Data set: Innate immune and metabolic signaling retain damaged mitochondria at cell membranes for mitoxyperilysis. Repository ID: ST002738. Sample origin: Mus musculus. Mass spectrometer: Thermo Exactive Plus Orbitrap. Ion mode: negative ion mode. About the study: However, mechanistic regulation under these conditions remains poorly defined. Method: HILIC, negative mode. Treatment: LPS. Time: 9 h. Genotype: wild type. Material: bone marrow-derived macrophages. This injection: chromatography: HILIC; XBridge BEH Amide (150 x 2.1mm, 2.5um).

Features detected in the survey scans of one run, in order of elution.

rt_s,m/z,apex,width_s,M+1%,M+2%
1206,134.0473,3.4e5,53,-,-
1206,560.1721,2.7e5,12,47,-
1206,437.1629,2.3e5,12,-,-
1206,715.6932,2.2e5,10,178,-
1206,179.0382,2.1e5,58,-,-
1206,640.7071,2.0e5,10,26,-
1206,147.9465,1.7e5,56,-,-
1206,617.6942,1.5e5,12,48,-
1206,182.0436,1.5e5,10,-,-
1206,398.1304,9.1e4,10,-,-
1206,141.0622,8.9e4,12,-,-
1206,648.6943,8.7e4,10,92,-
1206,530.1590,7.9e4,10,-,-
1206,672.1858,7.2e4,10,-,-
1206,100.0404,7.0e4,15,-,-
1206,471.2620,5.3e4,36,-,-
1206,179.0562,5.0e4,27,-,-
1206,198.9179,4.4e4,32,-,-
1206,138.0198,4.2e4,19,-,-
1208,590.1824,1.0e6,12,58,-
1208,540.1745,1.0e6,12,40,-
1208,599.7045,8.7e5,10,55,-
1208,519.1693,5.5e5,12,36,-
1208,161.0456,2.8e5,15,-,-
1208,113.0245,2.1e5,15,-,-
1208,835.2864,2.0e5,10,38,-
1208,590.6992,1.6e5,10,-,-
1208,581.1773,1.5e5,10,-,-
1208,631.1850,1.4e5,10,-,-
1208,221.0306,1.3e5,47,-,-
1208,659.6851,8.9e4,10,-,-
1208,154.0512,8.5e4,15,-,-
1208,103.9567,8.2e4,47,-,-
1208,258.0470,7.6e4,55,-,-
1208,357.1891,6.9e4,12,-,-
1208,184.0615,5.9e4,10,-,-
1208,691.2404,5.5e4,12,-,-
1208,581.6786,5.0e4,10,-,-
1208,112.9226,4.5e4,29,-,-
1211,119.0170,1.2e6,53,-,-
